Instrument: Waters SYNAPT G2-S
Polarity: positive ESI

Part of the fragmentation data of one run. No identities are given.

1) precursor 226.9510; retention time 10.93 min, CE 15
224.1749 441
213.1956 837
197.1056 511
196.0544 674
195.1078 999
188.0880 441
185.0713 511
184.1679 418
183.1044 368
183.0832 767
180.1942 604
176.1603 349
172.8627 581
156.1771 720
156.0584 325
148.0905 447
148.0859 600
134.0972 604

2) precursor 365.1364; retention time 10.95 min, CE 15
365.1350 298
347.1634 315
335.1785 491
313.3602 298
310.1713 999
308.2307 280
299.1171 368
292.1146 245
291.1945 526
281.1787 333
279.1354 263
249.0356 421
224.0280 280
203.0532 315
185.8862 263
184.0729 579
176.0369 368
170.0611 276
166.0834 964
135.0213 245

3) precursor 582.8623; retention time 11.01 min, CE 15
552.9708 234
527.3375 567
523.2310 271
493.0766 259
488.0859 259
474.2422 333
443.8197 432
440.1778 407
421.9931 358
409.1733 222
387.0255 234
380.7308 308
371.0616 370
335.0360 210
331.8877 333
320.0478 555
319.1557 222
300.2968 234
276.9603 222
251.1127 271
244.9830 419
244.8695 234
242.9258 999
235.7664 481
235.2329 234
226.9563 234
210.0132 345
196.7757 222
186.7921 259
184.8839 247
174.9395 740
168.0520 197
158.9636 580
135.1520 259
107.0549 245
106.9531 578

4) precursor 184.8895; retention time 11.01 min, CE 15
174.0813 681
171.0671 999
163.3895 863

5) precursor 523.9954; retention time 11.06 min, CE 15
523.9906 999
519.8609 399
505.9896 290
499.2568 389
474.4701 350
471.2358 330
468.2388 340
451.6526 290
445.9046 290
445.1418 310
399.1013 479
398.9497 360
396.9605 290
395.8379 369
383.0627 369
382.7947 410
373.9329 360
367.7560 310
362.9416 340
328.0908 320
327.8570 619
314.7303 310
253.8811 689
249.9496 369
242.7991 489
238.2730 419
203.1872 290
182.8652 410
172.9837 310
149.9959 300
135.0277 479
133.9273 320
132.9995 450
121.0106 300
114.8933 369
108.1351 350

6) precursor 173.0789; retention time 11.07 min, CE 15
161.1263 595
160.0916 380
159.0680 428
157.0859 452
144.0600 833
136.1030 999
132.0787 761
117.0553 738
117.0443 999
104.9869 999

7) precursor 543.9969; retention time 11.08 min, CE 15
524.3256 999
485.3405 313
415.0596 294
387.2528 450
274.1896 764
216.8356 490
200.1859 392
189.9795 372
139.9168 803
132.9873 313
122.9259 353

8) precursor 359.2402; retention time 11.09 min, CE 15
359.2383 999
343.3918 23
340.3537 22
335.1642 22
318.2046 44
317.3018 31
313.9492 23
301.1712 21
297.1562 22
270.2007 21
229.0253 31
224.2017 21
224.0266 66
216.0276 21
215.1146 41
161.0852 36
158.9647 53
155.0030 28
150.9195 60

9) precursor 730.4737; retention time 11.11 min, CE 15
730.4734 999
705.5497 18
660.3922 23
659.9578 20
628.2106 18
601.8006 16
592.7593 22
590.9192 16
584.7545 17
567.2270 16
550.5264 18
534.2984 16
533.4028 16
531.6535 22
500.8895 20
499.2713 18
485.8503 23
482.9253 20
482.5890 15
480.2764 15
457.4305 16
446.0687 15
401.0587 22
394.3824 27
391.7789 17
391.2291 15
345.7054 35
310.1365 15
302.1125 17
246.9877 15
219.1725 22
215.9634 15
200.9937 16
182.9291 15
181.1259 16
131.1016 15

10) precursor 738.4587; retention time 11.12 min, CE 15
738.4608 999
684.2977 25
681.4877 30
674.4874 25
671.6870 40
660.0415 30
654.7403 25
650.4848 25
638.7624 29
630.7426 42
626.2226 26
605.8124 25
557.7721 40
532.8321 29
521.4111 33
467.9088 27
461.9177 85
459.7375 38
458.4059 59
450.7569 51
442.8016 31
426.4366 48
402.1024 31
388.8899 51
384.8445 26
375.0421 25
347.0079 53
330.0011 40
315.6899 25
300.2900 36
288.3010 35
287.8701 27
259.7480 25
233.0226 26
196.9883 33
135.1435 43

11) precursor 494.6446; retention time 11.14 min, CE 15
484.0786 538
476.4191 430
454.7590 292
453.2380 999
449.2177 400
440.2074 230
439.2231 246
386.7866 261
386.1640 353
361.1927 430
319.9255 338
271.8487 353
269.9726 230
233.0557 292
215.0314 599
178.1255 246
175.1489 338
157.9804 692
133.1298 522

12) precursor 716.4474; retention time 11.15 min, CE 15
716.4442 999
694.2288 44
693.4241 59
686.4506 270
682.4774 97
675.1001 42
650.6232 125
602.1334 93
586.4258 118
549.0474 46
515.5001 49
514.0322 70
454.9468 49
447.8058 63
446.7291 49
409.1580 76
398.2120 57
386.1764 53
384.7804 46
378.9024 44
367.9653 46
349.0453 49
342.8044 49
309.7462 49
257.8168 44
242.9285 110
236.2230 112
232.8914 44
228.9139 42
226.9524 87
224.1509 40
224.1283 40
192.8728 53
176.0416 46
158.9646 55
106.9509 46

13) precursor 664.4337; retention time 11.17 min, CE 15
664.4322 999
628.5775 6
617.5686 6
616.1020 7
604.4174 6
601.8542 8
594.8070 6
587.5973 8
579.7824 8
570.9415 6
569.6442 7
554.9625 6
545.6824 6
539.7509 9
527.4208 6
520.8795 6
518.9127 8
512.1275 10
507.9784 9
506.0215 8
489.8178 7
483.2269 6
479.2117 7
470.3331 6
460.2652 7
411.9030 14
410.7551 8
396.0615 7
315.3429 8
253.7901 7
226.8026 7
173.9766 6
128.1397 7
122.9256 6
109.9796 7
101.8928 7

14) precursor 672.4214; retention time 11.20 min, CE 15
672.4310 171
672.4156 999
655.9219 43
653.4108 118
649.1078 133
643.4280 43
642.9269 81
642.4216 583
637.3646 81
629.4438 58
629.4080 46
627.0389 46
605.0864 46
495.4437 46
473.1510 46
467.1945 43
452.7645 46
438.8658 84
424.1129 52
410.9311 107
402.9088 43
400.8207 92
383.1389 58
277.9779 49
266.9275 61
264.8405 46
251.2583 69
250.0544 55
242.9309 72
242.9105 69
220.9164 81
201.1390 78
124.9240 110
122.9261 61

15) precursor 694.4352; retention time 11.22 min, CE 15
672.5931 355
654.4438 400
629.3556 644
628.3940 400
600.3380 444
543.3564 511
512.7715 999
484.0725 444
421.0871 621
418.3511 488
385.1369 666
378.7952 311
358.7365 333
332.8140 488
325.0469 621
296.0067 644
286.9068 488
283.2560 910
280.9893 555
244.8888 333
224.0298 665
218.9176 333
217.0816 599
216.9229 353
216.8400 777
174.9353 422

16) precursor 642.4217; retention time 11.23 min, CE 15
642.4206 999
638.9218 29
631.8107 44
625.0758 43
620.6300 30
610.5809 25
608.3918 33
607.3869 63
606.8775 32
604.4911 35
599.3931 29
597.7079 29
561.2527 27
552.3715 27
515.8772 54
491.2758 18
487.1757 35
465.8726 21
441.0944 21
422.8822 24
420.1339 40
389.2947 33
305.1018 18
272.9554 19
255.2266 24
233.0592 24
215.0312 29
188.0318 21
158.9668 25
122.9231 19

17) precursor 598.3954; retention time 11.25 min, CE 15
598.3959 999
593.7319 8
587.9678 11
585.4904 8
555.7732 8
553.5165 8
547.5328 9
542.5573 8
531.2303 10
528.9548 11
524.8828 10
466.0066 10
462.5445 9
433.2247 8
418.4985 9
411.1153 9
380.8423 8
372.8680 9
372.7468 8
372.2541 8
364.9340 9
363.1351 16
361.2742 11
343.8214 14
321.2285 8
278.7825 10
249.9582 9
242.9242 12
234.1902 8
225.9283 12
220.1575 8
204.8573 8
189.9789 8
158.9637 10
140.9917 8
106.9506 13

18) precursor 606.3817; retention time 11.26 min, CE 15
606.3790 999
594.6701 49
593.1940 59
577.2064 70
576.8841 62
576.4717 59
576.3825 147
572.8983 70
570.3264 66
567.2670 117
565.9155 76
564.9254 70
532.4879 83
532.3958 49
496.7917 64
480.6609 66
480.2956 55
478.3813 62
453.2751 55
446.2768 49
403.7649 72
388.1913 49
356.2667 55
338.7741 76
314.3075 64
300.8204 51
300.0388 206
274.8712 59
268.8486 141
266.8538 66
248.8741 57
223.2102 62
207.1543 59
187.9704 62
184.8861 62
117.0937 49

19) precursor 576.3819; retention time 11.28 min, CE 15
576.3828 999
568.7007 10
554.9624 6
540.5233 8
537.7980 13
534.2762 10
499.3087 9
496.4507 19
477.0152 8
475.5243 9
465.2464 9
458.7045 5
449.2636 6
445.1209 7
444.4452 8
393.7716 6
392.6659 5
387.0526 10
375.8851 7
373.2298 7
358.2781 5
351.3744 7
305.8946 7
305.1793 12
305.1297 7
271.1553 12
258.0819 6
243.9417 5
242.0324 7
229.1189 12
219.1731 8
216.8342 9
158.9619 5
144.9288 10
141.1636 6
106.0713 7

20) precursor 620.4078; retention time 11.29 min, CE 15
608.0032 542
593.3615 913
576.2539 399
575.2656 628
554.3553 457
504.6999 713
488.2211 656
439.4991 399
378.7416 656
351.0777 513
347.8710 428
337.2375 542
332.9099 457
324.1869 483
323.8196 428
315.7350 742
314.8565 428
275.1793 481
269.0002 483
264.9560 999
248.8759 599
244.8434 428
242.9410 628
234.1570 571
233.8094 428
215.0858 399
207.0325 685
190.9863 599
148.0297 541
122.9274 542
112.8929 485
106.9487 885

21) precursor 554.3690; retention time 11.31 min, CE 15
554.3697 999
548.6579 18
539.3651 20
538.7664 17
537.2507 15
529.9756 21
526.9650 16
512.1713 14
511.9557 32
482.2295 15
480.0495 15
467.0348 14
455.4939 24
439.3823 15
439.2455 21
432.4411 24
427.1663 15
400.7403 14
399.9487 15
398.6692 19
393.8076 20
381.2557 16
374.1661 15
348.7874 19
327.1499 16
310.0022 17
309.2315 23
303.7748 29
297.8370 15
284.0214 14
275.8859 15
257.2031 21
240.0559 15
158.0345 15
149.0371 27
121.9257 14

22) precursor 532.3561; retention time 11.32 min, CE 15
532.3570 999
528.7637 17
525.7408 14
519.5353 15
487.3204 22
487.2086 20
486.5009 26
486.3449 18
485.4469 15
483.7302 15
470.9722 27
465.1681 15
463.5319 27
456.4119 30
450.9658 13
447.7242 13
445.6854 14
435.3179 14
430.6802 15
429.4098 13
428.8033 20
427.6548 14
423.2470 15
418.7478 23
368.9886 15
322.8269 13
282.8506 30
262.9681 27
255.9745 13
224.0342 20
205.7812 13
184.8874 15
183.8982 32
160.9027 13
135.9792 18
122.9235 13

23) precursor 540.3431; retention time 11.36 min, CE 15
510.3373 319
374.6742 319
374.1191 305
339.1557 250
290.1165 361
282.2832 278
280.9740 250
270.9825 347
270.9458 291
269.9999 208
269.2642 208
268.8555 361
252.9827 958
224.9460 236
200.8650 999
170.1169 527
156.0397 236
137.0210 278
134.9986 250
118.9738 291

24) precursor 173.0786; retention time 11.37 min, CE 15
173.0783 624
160.1095 400
160.0881 624
159.1079 450
159.0877 450
158.1047 350
158.0950 674
146.0844 598
145.0902 674
144.0796 999
130.0660 724
123.0798 549
120.0566 575
119.0880 649
118.0458 375

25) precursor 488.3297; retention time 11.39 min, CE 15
488.3273 999
455.3854 101
453.1481 80
432.3182 82
430.9751 77
429.4920 106
428.9287 87
428.1170 84
420.3943 87
407.6607 118
406.1397 82
388.4366 116
371.0260 77
365.3287 96
364.7360 89
363.7609 92
357.3806 94
336.8228 72
327.7807 87
302.9926 128
301.0289 128
300.3670 75
291.1783 84
279.9603 77
261.9471 80
230.2419 72
214.1828 94
194.2409 72
172.2184 135
167.9258 111
166.1988 89
145.0558 89
131.9716 125
121.1081 154
113.9806 135
111.1524 89

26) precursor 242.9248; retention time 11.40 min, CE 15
232.2293 511
228.1408 400
227.1038 311
197.8157 444
185.1113 466
184.0902 555
165.8085 311
163.1006 688
159.1274 644
158.0827 400
158.0263 400
156.9950 400
155.0660 422
149.0820 488
146.0818 999
143.9364 422
143.0584 444
141.0462 400
140.0853 333
131.0603 422
124.0857 311
121.0759 377
115.0549 662

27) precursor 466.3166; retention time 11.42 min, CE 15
446.7319 307
428.0726 999
425.2819 246
417.1206 215
415.3326 246
410.3415 215
401.0992 538
370.1675 446
345.8069 215
333.8275 384
333.0773 353
323.8336 353
316.2668 630
247.0885 323
243.0397 323
235.0838 246
223.0919 277
129.9887 461
122.9239 292
121.9683 492

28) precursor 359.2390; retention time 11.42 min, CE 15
359.2392 999
350.2245 45
313.2008 65
303.7462 59
267.1631 31
253.9624 25
240.7791 65
231.1579 32
229.1092 40
228.1651 31
161.0824 57
136.9140 27
117.0716 43

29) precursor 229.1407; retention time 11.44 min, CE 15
218.8802 954
215.1139 681
214.1221 426
203.8809 659
203.2417 500
188.7968 726
188.0806 568
185.9329 726
181.0874 431
180.9124 454
176.0787 477
175.0958 772
174.1280 999
170.1011 500
167.7931 704
162.0936 431
159.0141 613
156.0483 500
152.0900 568
150.0975 954
149.0872 590
148.0864 976
147.1049 772
146.0975 681
146.0764 636
141.9848 431
131.0511 409
128.0573 954
125.9744 409
122.0774 818
122.0696 814
122.0319 659
121.0779 500
106.8507 613
103.0523 431
100.0135 613

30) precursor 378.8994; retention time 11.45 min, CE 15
371.4363 363
353.9876 340
349.0025 409
346.2134 409
338.1298 363
325.1083 454
317.9317 795
298.8488 409
297.1041 795
285.6892 363
279.1246 772
279.0910 340
250.9570 454
246.9534 520
188.0243 363
184.8866 590
112.9134 386
107.8626 318
106.9523 999
105.1420 431

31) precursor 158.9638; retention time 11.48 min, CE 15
157.0852 466
156.0817 400
147.1057 577
143.0712 999
119.9479 400
115.0551 710
106.0654 644

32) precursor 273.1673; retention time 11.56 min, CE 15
273.1679 999
261.1176 239
260.1117 281
256.1422 422
231.1613 293
214.0733 281
199.1088 225
191.1191 295
162.0986 352
157.0981 211
146.0845 408
144.0952 239
143.8503 267
135.0887 334
106.0578 336

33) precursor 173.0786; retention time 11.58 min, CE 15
173.0826 285
170.0935 301
167.7956 285
167.1337 365
162.8723 285
159.0919 333
158.0991 999
157.0800 266
156.0655 301
154.8114 238
150.9665 951
150.1057 619
150.0870 473
144.0836 301
143.9853 254
140.1874 238
138.0876 491
135.9638 254
134.0720 328
133.9910 444
133.0616 412
132.0811 238
119.9276 444
119.1355 222
117.0585 650
116.0605 252

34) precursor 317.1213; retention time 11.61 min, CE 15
317.1183 999
314.0827 335
215.0983 408
196.1126 365
184.8901 496
175.0785 306

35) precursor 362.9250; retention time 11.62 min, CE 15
295.0163 485
263.2564 457
263.0883 999
251.0973 400
182.8958 428
131.0486 742

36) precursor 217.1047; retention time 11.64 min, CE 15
212.9472 405
211.0327 486
210.7930 378
210.1863 540
207.2037 621
207.0970 594
206.8661 405
202.7711 405
198.1286 891
194.1907 378
181.9030 486
176.1040 783
175.0014 891
174.9899 459
173.0843 621
171.8892 837
169.1388 540
165.1783 405
163.0327 505
159.0445 783
149.1060 999
144.1322 378
143.0753 594
140.0414 405
139.9442 594
139.8535 432
135.1030 729
132.0829 513
128.0796 478
127.0266 405
121.0836 405
115.0549 918
105.9261 729
105.0575 540

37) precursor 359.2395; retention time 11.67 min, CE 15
359.2394 999
313.2000 55
254.1314 37
224.0264 40
185.1122 31
158.9691 25
119.0851 22

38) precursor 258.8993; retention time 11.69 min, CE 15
252.2396 645
233.1042 588
221.1409 441
218.1189 999
202.1579 558
200.1096 441
198.1302 470
187.1110 823
186.1332 441
183.0914 617
179.1220 676
174.0670 558
161.0940 588
157.0744 488
150.0633 558
143.0729 558
123.0933 529
121.0628 558
119.0579 588
107.0731 582

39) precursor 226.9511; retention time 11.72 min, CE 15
224.8123 999
223.7911 279
223.0064 442
214.1636 557
213.1508 360
213.1103 852
211.0586 279
210.8629 410
210.0999 393
196.0985 279
196.0861 410
196.0728 459
187.9225 459
186.1277 590
182.8941 328
176.8533 311
172.0877 295
170.1153 540
169.2117 295
168.2050 375
165.0370 341
154.0726 688
151.0335 262
149.0688 344
148.0882 737
146.1816 328
138.8871 371
137.0208 393
133.1331 786
132.0768 917
130.9580 704
125.1100 459
121.8753 442
121.8359 442
115.8604 311
113.8391 426

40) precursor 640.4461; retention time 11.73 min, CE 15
640.4414 999
626.2513 86
624.6256 47
591.8693 39
591.7513 38
582.6218 39
578.3989 39
570.9320 86
541.0971 62
538.1320 58
513.3782 53
513.0602 58
503.9883 62
500.2018 39
486.9305 43
485.6568 53
475.7038 53
470.8256 49
456.0923 56
442.8203 111
438.3725 49
372.2899 53
370.9185 51
370.0133 43
369.8006 62
368.9165 79
360.7988 36
357.1387 45
356.8404 36
349.1781 58
344.8044 49
315.7314 68
283.2698 77
232.8959 53
226.9529 39
106.9504 70
